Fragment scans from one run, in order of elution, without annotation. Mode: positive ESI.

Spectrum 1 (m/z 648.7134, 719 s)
319.187 8,
322.249 6,
327.241 10,
380.262 12,
403.263 6,
461.812 7,
467.327 8,
468.328 11,
468.828 9,
490.330 7,
505.354 6,
507.025 7,
628.669 7,
648.715 100

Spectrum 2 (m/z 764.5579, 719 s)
186.132 8,
322.217 8,
438.307 9,
467.322 13,
496.351 8,
737.528 7,
744.876 28,
744.964 7,
745.214 16,
745.546 12,
745.874 9,
745.906 8,
748.552 8,
764.557 100

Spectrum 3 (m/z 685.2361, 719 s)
215.151 8,
343.246 9,
415.795 10,
416.963 9,
453.315 8,
648.957 13,
659.861 9,
662.729 10,
681.471 9,
682.522 13,
683.015 8,
683.398 9,
683.461 8,
685.243 100

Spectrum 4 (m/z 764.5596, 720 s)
380.264 13,
409.285 8,
427.202 4,
438.297 6,
467.342 6,
496.353 5,
497.374 4,
505.365 5,
525.373 5,
744.875 9,
745.208 16,
745.553 7,
745.896 6,
764.558 100

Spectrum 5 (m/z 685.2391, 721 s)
257.844 10,
374.239 14,
377.932 10,
389.266 11,
411.187 11,
502.352 10,
526.864 12,
577.902 13,
584.403 10,
591.411 11,
651.464 10,
680.870 10,
681.851 13,
685.240 100

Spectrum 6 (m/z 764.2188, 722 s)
157.127 4,
291.231 4,
331.221 3,
409.783 4,
438.303 6,
447.316 3,
467.327 4,
554.381 5,
679.495 5,
680.477 5,
745.213 3,
745.552 6,
760.841 3,
764.221 100

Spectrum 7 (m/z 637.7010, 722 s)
99.090 9,
116.091 11,
158.973 13,
255.069 11,
311.100 11,
321.205 9,
459.786 11,
525.373 9,
547.066 10,
563.396 11,
584.426 9,
597.236 10,
605.269 11,
637.704 100

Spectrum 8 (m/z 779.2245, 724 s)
373.248 2,
431.301 3,
438.299 4,
460.320 3,
467.325 3,
489.339 3,
489.836 3,
490.340 4,
518.862 4,
525.369 4,
723.514 4,
733.007 2,
743.764 3,
779.225 100

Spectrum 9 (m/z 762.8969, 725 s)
331.219 45,
409.277 76,
409.786 54,
438.303 48,
447.306 68,
467.322 77,
496.343 100,
554.377 60,
554.883 48,
583.908 56,
621.439 48,
622.460 46,
679.484 54,
759.868 46

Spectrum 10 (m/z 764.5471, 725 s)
409.271 3,
409.779 2,
447.304 3,
467.324 5,
496.346 2,
496.846 2,
497.351 2,
525.370 2,
525.867 2,
670.482 2,
679.482 3,
737.530 2,
744.858 4,
764.549 100

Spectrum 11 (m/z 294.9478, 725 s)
90.981 26,
92.969 12,
107.063 25,
115.968 100,
117.962 62,
119.960 17,
120.966 12,
133.979 20,
133.997 12,
161.026 12,
211.949 18,
231.957 19,
247.976 14,
254.298 12

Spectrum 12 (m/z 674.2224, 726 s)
331.220 8,
406.926 9,
504.335 18,
511.867 9,
525.358 9,
533.353 12,
555.393 15,
596.468 12,
599.419 10,
619.427 9,
620.912 11,
666.536 9,
670.689 8,
674.218 100

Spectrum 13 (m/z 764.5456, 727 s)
117.096 2,
175.136 2,
342.227 2,
380.248 2,
389.265 2,
409.278 3,
438.298 3,
447.305 3,
467.321 3,
525.361 2,
554.386 3,
583.410 2,
737.526 2,
764.545 100

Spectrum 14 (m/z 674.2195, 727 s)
105.003 7,
194.140 7,
305.163 8,
348.226 7,
382.915 6,
391.942 7,
409.274 11,
421.959 7,
438.809 7,
446.303 7,
469.339 6,
542.383 8,
658.893 12,
674.220 100

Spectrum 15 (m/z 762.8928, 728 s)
117.096 54,
273.192 46,
380.255 62,
409.273 100,
438.300 69,
438.804 80,
447.303 70,
467.320 91,
467.826 56,
487.340 58,
496.338 61,
496.844 49,
525.362 72,
737.521 69

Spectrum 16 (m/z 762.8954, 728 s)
117.092 49,
186.131 46,
313.206 42,
380.256 100,
409.276 46,
438.302 78,
447.305 56,
467.314 67,
467.823 43,
496.344 54,
525.864 55,
553.375 41,
641.458 41,
737.522 43

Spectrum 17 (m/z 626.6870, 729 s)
158.969 10,
159.028 11,
357.731 10,
380.759 12,
390.833 12,
408.269 10,
433.294 10,
467.330 10,
533.273 11,
598.911 14,
604.406 10,
623.397 44,
624.398 20,
626.688 100

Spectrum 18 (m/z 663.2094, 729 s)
87.047 16,
111.961 16,
158.965 30,
252.176 15,
255.074 23,
359.233 16,
475.315 16,
475.343 15,
611.420 17,
633.428 15,
636.501 17,
659.689 16,
661.470 16,
663.216 100

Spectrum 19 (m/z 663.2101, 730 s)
157.108 13,
158.967 11,
247.076 13,
296.715 12,
336.198 12,
337.201 11,
364.225 12,
425.270 14,
438.298 11,
440.286 11,
620.416 14,
637.531 13,
659.954 19,
663.213 100

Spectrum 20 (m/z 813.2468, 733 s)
306.193 10,
340.979 11,
627.440 10,
709.498 14,
710.524 12,
763.172 10,
764.207 44,
764.548 72,
764.878 58,
765.215 43,
765.560 40,
765.885 19,
811.119 12,
813.244 100

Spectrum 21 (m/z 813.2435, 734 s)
101.100 11,
395.272 10,
424.784 10,
511.338 11,
569.903 11,
721.783 10,
764.207 21,
764.548 50,
764.883 48,
765.216 56,
765.541 14,
765.875 24,
795.551 11,
813.248 100

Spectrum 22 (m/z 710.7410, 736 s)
191.139 15,
371.233 15,
387.924 16,
487.814 16,
567.039 16,
584.409 16,
620.941 15,
674.224 15,
695.593 17,
696.238 24,
697.119 16,
707.243 16,
709.175 17,
710.750 100

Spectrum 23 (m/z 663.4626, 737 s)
221.008 12,
233.193 11,
366.744 10,
381.240 16,
389.262 11,
393.776 10,
403.256 13,
409.285 14,
461.294 13,
473.220 12,
541.389 11,
656.483 11,
658.119 11,
663.465 100

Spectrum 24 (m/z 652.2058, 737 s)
83.040 10,
233.185 11,
409.263 12,
424.807 10,
431.285 13,
515.069 11,
547.409 12,
610.350 15,
614.207 10,
622.457 11,
640.667 11,
648.217 14,
649.532 10,
652.206 100

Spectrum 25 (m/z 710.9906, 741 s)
221.002 14,
285.190 20,
366.239 14,
372.738 14,
373.243 13,
394.241 13,
449.979 13,
606.085 13,
662.986 15,
673.059 14,
673.951 14,
680.984 15,
686.979 21,
710.998 100

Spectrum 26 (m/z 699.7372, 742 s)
151.097 22,
158.979 24,
221.009 34,
226.959 18,
325.219 18,
344.224 19,
417.280 17,
439.359 23,
467.825 18,
511.676 17,
663.699 39,
685.477 18,
696.750 17,
699.740 100

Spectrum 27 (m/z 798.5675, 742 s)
243.175 6,
373.252 10,
380.244 7,
399.051 6,
431.300 7,
433.294 8,
438.796 7,
439.308 6,
489.349 11,
721.503 6,
721.984 7,
723.510 11,
774.562 6,
798.570 100

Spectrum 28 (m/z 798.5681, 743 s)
117.094 15,
175.138 8,
234.189 6,
251.167 6,
313.201 7,
351.730 6,
359.181 6,
429.180 8,
431.289 6,
518.350 7,
607.422 8,
764.878 7,
796.487 7,
798.570 100

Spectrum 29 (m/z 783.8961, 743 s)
389.268 6,
438.296 9,
438.794 6,
467.318 7,
496.346 6,
525.361 8,
526.387 5,
663.208 6,
688.406 5,
721.750 6,
722.423 5,
764.203 14,
764.545 11,
783.891 100

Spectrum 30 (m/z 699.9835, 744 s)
158.968 22,
229.151 15,
359.034 15,
367.228 15,
380.252 19,
412.947 17,
455.308 17,
468.307 15,
525.885 17,
649.468 19,
652.445 15,
663.723 15,
697.442 20,
699.985 100

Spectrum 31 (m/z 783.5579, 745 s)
342.722 12,
400.260 10,
409.274 15,
438.298 11,
447.301 10,
467.318 14,
525.363 13,
612.936 8,
749.515 9,
764.576 12,
780.286 8,
780.541 11,
781.880 10,
783.558 100

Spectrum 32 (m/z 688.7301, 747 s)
157.133 26,
219.066 17,
313.711 14,
405.255 17,
439.302 17,
454.295 15,
496.339 23,
541.385 16,
569.385 23,
636.423 18,
652.202 15,
685.731 15,
686.234 16,
688.729 100

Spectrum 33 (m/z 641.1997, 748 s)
103.078 13,
147.005 12,
381.249 12,
409.785 13,
460.360 16,
467.319 13,
503.681 12,
584.409 14,
612.438 13,
614.550 14,
633.541 16,
638.775 16,
639.417 14,
641.195 100

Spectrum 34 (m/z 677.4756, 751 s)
79.057 26,
170.970 29,
265.193 25,
330.201 26,
335.010 25,
359.231 24,
371.251 26,
525.368 38,
566.742 25,
583.405 37,
637.432 24,
674.475 35,
674.733 49,
677.482 100

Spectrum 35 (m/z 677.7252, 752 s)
189.021 18,
327.240 22,
341.227 18,
351.234 19,
351.728 18,
420.265 18,
435.964 20,
461.298 18,
473.182 25,
540.388 18,
548.394 19,
663.215 19,
673.981 19,
677.722 100

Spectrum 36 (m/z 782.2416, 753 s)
117.096 71,
351.237 89,
380.256 61,
380.762 59,
389.263 100,
409.281 63,
438.297 74,
467.317 67,
496.352 61,
505.355 91,
525.371 71,
554.881 57,
612.429 67,
621.446 72

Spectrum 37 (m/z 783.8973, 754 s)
157.106 4,
351.232 2,
380.253 2,
389.257 2,
409.786 2,
438.300 4,
447.309 4,
467.324 4,
496.345 3,
496.842 2,
525.374 3,
563.393 2,
747.263 2,
783.896 100

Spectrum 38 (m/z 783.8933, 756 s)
186.132 5,
351.238 2,
389.255 2,
409.778 2,
438.301 3,
467.323 2,
496.344 5,
496.851 2,
506.356 2,
525.366 2,
525.860 2,
679.481 2,
680.483 2,
783.892 100

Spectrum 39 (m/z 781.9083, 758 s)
331.221 55,
380.264 92,
408.266 61,
409.779 77,
438.295 74,
467.315 79,
467.820 56,
496.836 100,
505.358 55,
525.859 76,
554.904 64,
583.408 58,
778.052 74,
780.038 64

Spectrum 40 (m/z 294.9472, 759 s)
90.977 16,
115.967 100,
117.030 11,
117.964 43,
118.963 11,
119.054 10,
119.960 30,
135.976 16,
137.979 10,
158.972 15,
211.956 23,
212.108 10,
229.964 22,
247.974 16

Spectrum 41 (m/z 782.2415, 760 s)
351.226 64,
380.253 71,
409.277 77,
438.394 43,
447.299 65,
467.323 54,
496.343 100,
496.846 51,
524.865 38,
525.360 52,
554.398 53,
563.394 47,
583.401 73,
612.434 56

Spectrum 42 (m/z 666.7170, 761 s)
151.002 16,
158.968 15,
226.964 16,
244.181 14,
391.240 17,
417.272 15,
438.798 21,
475.311 14,
487.651 17,
497.332 16,
510.886 17,
615.109 17,
662.927 19,
666.715 100

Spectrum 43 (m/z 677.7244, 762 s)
179.125 11,
203.069 12,
351.678 11,
373.247 16,
438.297 13,
447.310 12,
455.961 12,
460.323 12,
525.850 14,
637.923 13,
645.047 12,
655.898 12,
675.494 12,
677.724 100

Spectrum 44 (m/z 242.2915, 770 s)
98.963 9,
100.117 41,
128.148 12,
130.164 16,
133.984 9,
142.163 100,
143.167 8,
146.067 8,
154.991 9,
184.210 30,
186.224 12,
215.166 8,
226.234 9,
242.290 76

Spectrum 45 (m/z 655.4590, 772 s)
215.160 15,
359.228 14,
429.291 15,
438.296 25,
453.306 13,
496.391 15,
527.385 14,
536.394 15,
583.408 20,
651.418 13,
652.443 14,
652.718 13,
653.416 16,
655.461 100

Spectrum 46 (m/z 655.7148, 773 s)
107.972 13,
157.131 13,
165.111 11,
366.245 10,
388.252 13,
411.945 10,
467.318 11,
562.902 11,
591.394 13,
603.489 15,
627.218 11,
651.039 10,
653.389 16,
655.716 100

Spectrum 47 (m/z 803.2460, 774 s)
389.261 6,
400.279 6,
439.299 5,
447.310 6,
487.427 6,
554.885 5,
612.931 5,
621.447 7,
679.489 6,
737.532 6,
772.550 5,
784.265 7,
797.958 5,
803.248 100

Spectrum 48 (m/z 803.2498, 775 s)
108.092 9,
137.115 10,
247.844 10,
351.240 9,
380.260 15,
409.284 16,
438.300 19,
467.330 10,
496.846 12,
612.938 13,
621.440 9,
759.627 9,
795.612 12,
803.248 100

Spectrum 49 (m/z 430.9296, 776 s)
90.976 15,
132.994 16,
158.971 100,
175.026 16,
189.003 16,
190.029 17,
196.802 15,
213.017 16,
226.956 22,
255.066 18,
255.139 14,
293.229 30,
305.021 15,
309.156 15

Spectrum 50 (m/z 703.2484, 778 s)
231.008 23,
295.189 13,
373.252 15,
439.952 15,
475.827 13,
496.369 21,
514.014 13,
519.849 13,
525.393 13,
569.389 17,
666.719 13,
695.903 16,
700.025 13,
703.243 100

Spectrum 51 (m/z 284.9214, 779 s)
115.968 45,
116.978 30,
192.880 76,
194.875 46,
202.875 32,
210.890 100,
212.888 41,
215.898 42,
220.874 41,
228.904 76,
230.897 37,
232.879 27,
233.910 49,
243.893 27

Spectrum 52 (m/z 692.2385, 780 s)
151.088 51,
180.000 44,
238.156 42,
299.676 42,
342.727 46,
354.231 45,
467.317 43,
468.826 42,
509.017 42,
598.944 43,
613.427 47,
655.158 48,
677.723 53,
692.242 100

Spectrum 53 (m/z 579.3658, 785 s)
90.979 8,
104.995 10,
107.967 11,
146.918 9,
210.052 9,
222.013 8,
251.082 9,
265.124 9,
328.228 10,
328.259 9,
381.083 10,
576.881 9,
577.439 9,
579.370 100

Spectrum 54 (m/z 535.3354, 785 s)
159.005 11,
165.204 12,
179.003 16,
199.063 10,
232.077 10,
233.023 11,
233.083 11,
268.948 11,
285.822 10,
301.228 11,
304.828 12,
418.997 11,
492.272 10,
535.338 100

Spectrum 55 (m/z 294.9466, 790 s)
76.935 14,
90.977 14,
115.058 14,
115.966 85,
117.963 100,
118.963 15,
133.978 20,
158.967 38,
167.998 15,
172.091 19,
211.951 14,
221.131 13,
229.961 15,
254.293 14

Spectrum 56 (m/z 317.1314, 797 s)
93.950 13,
94.902 12,
97.031 12,
107.053 13,
133.945 14,
151.949 18,
155.087 13,
176.959 13,
183.093 12,
185.837 13,
219.184 15,
234.084 13,
315.155 26,
317.129 100

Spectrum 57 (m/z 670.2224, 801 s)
253.176 13,
301.212 12,
315.210 12,
353.255 11,
467.316 17,
473.023 12,
484.682 13,
496.363 11,
517.099 13,
606.430 15,
667.422 24,
667.498 13,
668.444 12,
670.218 100

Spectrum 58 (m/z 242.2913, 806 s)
54.014 11,
100.114 23,
128.145 10,
130.161 22,
132.084 11,
142.162 73,
143.169 12,
144.084 13,
184.214 20,
186.227 39,
198.233 9,
226.105 11,
230.880 10,
242.289 100

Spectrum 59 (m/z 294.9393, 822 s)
90.976 7,
115.964 100,
116.974 8,
117.961 25,
118.960 7,
119.954 11,
133.977 7,
143.961 8,
158.966 9,
208.111 7,
213.943 7,
229.964 14,
247.966 6,
264.143 8

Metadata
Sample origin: Mus musculus
MS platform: maXis
Material: feces
Time: day after treatment: d13
Treatment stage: Post-treatment
Method: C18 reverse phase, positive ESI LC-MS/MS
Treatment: pHMO in drinking water
